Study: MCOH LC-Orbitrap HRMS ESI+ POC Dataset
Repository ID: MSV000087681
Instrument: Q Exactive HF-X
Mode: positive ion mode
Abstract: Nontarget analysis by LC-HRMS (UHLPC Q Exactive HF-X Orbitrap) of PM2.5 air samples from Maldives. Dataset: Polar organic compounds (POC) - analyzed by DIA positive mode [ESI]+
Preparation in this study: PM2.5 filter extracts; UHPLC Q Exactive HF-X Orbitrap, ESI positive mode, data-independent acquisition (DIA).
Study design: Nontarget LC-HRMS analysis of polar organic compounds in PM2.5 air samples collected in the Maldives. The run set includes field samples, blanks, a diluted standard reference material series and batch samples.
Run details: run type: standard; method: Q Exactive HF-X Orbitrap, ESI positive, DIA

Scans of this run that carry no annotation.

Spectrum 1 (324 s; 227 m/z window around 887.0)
mz Int.
112.896 100
114.893 45
96.925 43
164.921 34
91.063 28
88.984 25
85.035 25
97.032 24
164.931 24
80.955 19
139.915 18
163.061 17
126.055 17
152.057 16
145.050 16
112.051 15
249.157 15
167.056 15
239.095 15
136.062 14
127.039 13
98.923 13
87.983 13
111.044 12
142.949 12
82.953 12
73.047 12
84.051 11
138.055 11
299.062 11
180.895 11
325.113 11
70.065 10
204.832 10
81.041 10
84.088 9

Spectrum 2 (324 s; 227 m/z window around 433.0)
mz Int.
227.176 100
249.158 53
100.116 32
55.055 20
228.179 12
250.161 7
210.149 6
83.093 5
395.216 5
110.060 5
228.161 3
101.118 2

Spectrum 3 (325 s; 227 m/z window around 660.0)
mz Int.
249.158 100
599.402 91
100.116 70
182.154 55
621.384 52
227.176 39
600.406 30
70.065 28
112.896 24
111.044 23
136.062 21
622.388 19
112.051 17
164.930 17
55.055 16
91.063 15
83.093 15
84.051 14
96.925 14
84.088 14
96.049 14
88.984 14
85.035 14
128.071 14
97.032 13
128.954 13
250.162 12
80.955 11
72.081 11
110.060 11
87.983 11
100.079 10
138.055 10
237.080 10
86.067 10
210.149 10

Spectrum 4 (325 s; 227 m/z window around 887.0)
mz Int.
112.896 100
114.893 43
96.925 37
85.035 32
164.921 31
91.063 30
88.984 26
164.931 25
80.955 24
136.062 22
145.050 22
97.032 21
139.915 20
152.057 20
127.039 19
126.055 19
112.051 19
81.041 17
70.065 16
167.056 16
138.055 16
98.922 15
87.983 14
249.157 13
142.949 13
180.904 13
73.047 12
299.063 11
230.033 11
83.057 11
832.243 11
355.071 11
180.895 10
325.112 10
78.961 10
86.103 10

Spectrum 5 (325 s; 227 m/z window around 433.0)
mz Int.
227.176 100
249.158 52
100.116 31
55.055 19
228.179 13
250.161 7
83.093 6
210.149 5
395.216 5
110.060 4
228.161 2
337.213 2
209.165 2
101.118 2

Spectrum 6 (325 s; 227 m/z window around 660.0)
mz Int.
249.158 100
599.403 86
100.116 68
182.154 61
621.384 45
227.176 44
70.065 32
600.406 30
112.896 23
111.044 22
85.035 19
136.062 17
622.388 17
84.051 17
164.931 17
112.051 16
88.984 16
83.093 16
62.982 15
55.055 15
97.032 14
96.049 14
100.079 13
80.955 13
210.150 13
83.057 13
84.088 12
96.925 12
250.161 12
128.071 12
128.954 11
87.983 11
126.055 11
81.041 11
164.921 11
91.063 10

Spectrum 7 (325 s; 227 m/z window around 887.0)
mz Int.
112.896 100
114.893 45
96.925 38
164.921 37
85.035 35
145.050 33
80.955 28
164.931 27
91.063 25
167.056 24
126.055 24
88.984 22
139.915 21
152.057 19
97.032 17
127.039 17
112.051 16
136.062 15
73.047 15
70.065 15
249.158 15
163.060 15
98.923 14
180.904 14
111.044 13
461.099 12
230.033 12
180.895 12
87.983 11
299.062 11
237.080 11
204.832 11
281.109 10
142.949 10
109.029 10
225.044 10

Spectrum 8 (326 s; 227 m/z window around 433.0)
mz Int.
227.176 100
249.158 56
100.116 29
55.055 16
228.179 13
250.161 7
395.216 5
210.149 5
83.093 4
110.060 4
228.161 2
209.165 2

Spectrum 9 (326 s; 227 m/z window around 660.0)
mz Int.
249.158 100
599.402 95
100.116 66
182.154 58
621.385 56
227.176 46
70.065 34
600.406 31
112.896 28
111.044 27
622.388 20
55.055 19
88.984 17
112.051 17
97.032 16
136.062 16
164.931 16
96.925 14
128.071 14
84.051 14
83.093 14
62.982 14
80.955 14
91.063 13
87.983 12
250.161 12
164.921 12
96.049 12
83.057 12
86.067 11
85.035 11
81.041 11
114.893 11
138.055 11
204.087 11
110.060 11

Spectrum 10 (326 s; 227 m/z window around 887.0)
mz Int.
112.896 100
114.893 38
96.925 33
88.984 26
127.039 25
85.035 25
164.921 24
145.050 23
80.955 22
164.929 22
139.915 22
91.063 21
87.983 20
167.056 19
152.057 18
98.922 18
112.051 18
126.055 18
299.062 16
249.158 16
180.905 14
142.949 14
239.096 14
70.065 12
136.062 12
274.130 12
81.041 12
73.047 11
97.032 11
147.003 10
163.060 10
162.977 10
87.988 10
180.895 9
285.010 9
172.035 9

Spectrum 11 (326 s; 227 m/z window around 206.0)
mz Int.
100.116 100
55.055 14
59.061 10
83.093 7
101.118 6

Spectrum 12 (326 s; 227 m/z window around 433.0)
mz Int.
227.176 100
249.158 56
100.116 31
55.055 17
228.179 13
250.161 7
210.149 5
83.093 5
395.216 5
110.060 3
209.165 2
